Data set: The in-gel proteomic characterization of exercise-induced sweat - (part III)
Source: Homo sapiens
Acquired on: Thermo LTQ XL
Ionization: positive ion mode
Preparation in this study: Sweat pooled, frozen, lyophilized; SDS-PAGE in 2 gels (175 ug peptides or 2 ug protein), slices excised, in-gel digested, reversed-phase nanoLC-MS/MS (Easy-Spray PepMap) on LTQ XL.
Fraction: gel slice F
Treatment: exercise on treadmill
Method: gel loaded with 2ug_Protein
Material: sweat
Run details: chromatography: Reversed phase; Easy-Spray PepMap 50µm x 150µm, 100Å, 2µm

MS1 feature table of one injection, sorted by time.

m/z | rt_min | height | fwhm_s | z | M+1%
616.961 | 22.03 | 8.9e3 | 92 | - | -
675.319 | 22.03 | 6.5e3 | 53 | - | -
668.353 | 22.16 | 6.2e4 | 23 | - | -
522.262 | 22.16 | 4.9e4 | 44 | 3 | 88
473.089 | 22.16 | 3.1e4 | 179 | - | -
565.308 | 22.16 | 3.1e4 | 30 | - | -
1125.532 | 22.16 | 2.8e4 | 38 | 1 | 70
464.080 | 22.16 | 2.3e4 | 119 | - | -
486.042 | 22.16 | 1.8e4 | 52 | - | -
777.008 | 22.28 | 7.2e4 | 23 | 3 | 139
686.156 | 22.28 | 6.7e4 | 99 | 1 | 31
666.300 | 22.28 | 4.8e4 | 38 | 3 | 96
778.011 | 22.28 | 2.5e4 | 34 | - | -
999.447 | 22.28 | 2.0e4 | 62 | - | -
968.450 | 22.28 | 1.9e4 | 36 | - | -
574.992 | 22.28 | 1.6e4 | 125 | - | -
582.108 | 22.28 | 1.5e4 | 115 | - | -
574.000 | 22.28 | 1.5e4 | 52 | - | -
630.956 | 22.28 | 1.2e4 | 76 | - | -
715.818 | 22.41 | 7.6e4 | 21 | - | -
657.233 | 22.41 | 7.2e4 | 47 | - | -
1116.101 | 22.41 | 7.0e4 | 29 | - | -
772.862 | 22.41 | 5.7e4 | 21 | - | -
678.780 | 22.41 | 5.4e4 | 33 | - | -
1116.435 | 22.41 | 4.6e4 | 29 | - | -
437.053 | 22.41 | 2.6e4 | 182 | - | -
502.969 | 22.41 | 2.5e4 | 203 | - | -
487.065 | 22.41 | 1.5e4 | 122 | - | -
1152.600 | 22.54 | 7.9e4 | 33 | 1 | 62
907.422 | 22.54 | 7.5e4 | 19 | - | -
774.892 | 22.54 | 6.5e4 | 19 | - | -
517.264 | 22.54 | 5.7e4 | 19 | - | -
669.853 | 22.54 | 4.0e4 | 25 | - | -
480.280 | 22.54 | 3.6e4 | 32 | - | -
444.073 | 22.54 | 2.4e4 | 99 | - | -
813.107 | 22.54 | 1.9e4 | 93 | - | -
624.310 | 22.54 | 1.8e4 | 70 | - | -
506.048 | 22.54 | 1.4e4 | 153 | - | -
907.057 | 22.54 | 1.3e4 | 49 | - | -
899.438 | 22.64 | 7.9e4 | 32 | 2 | 108
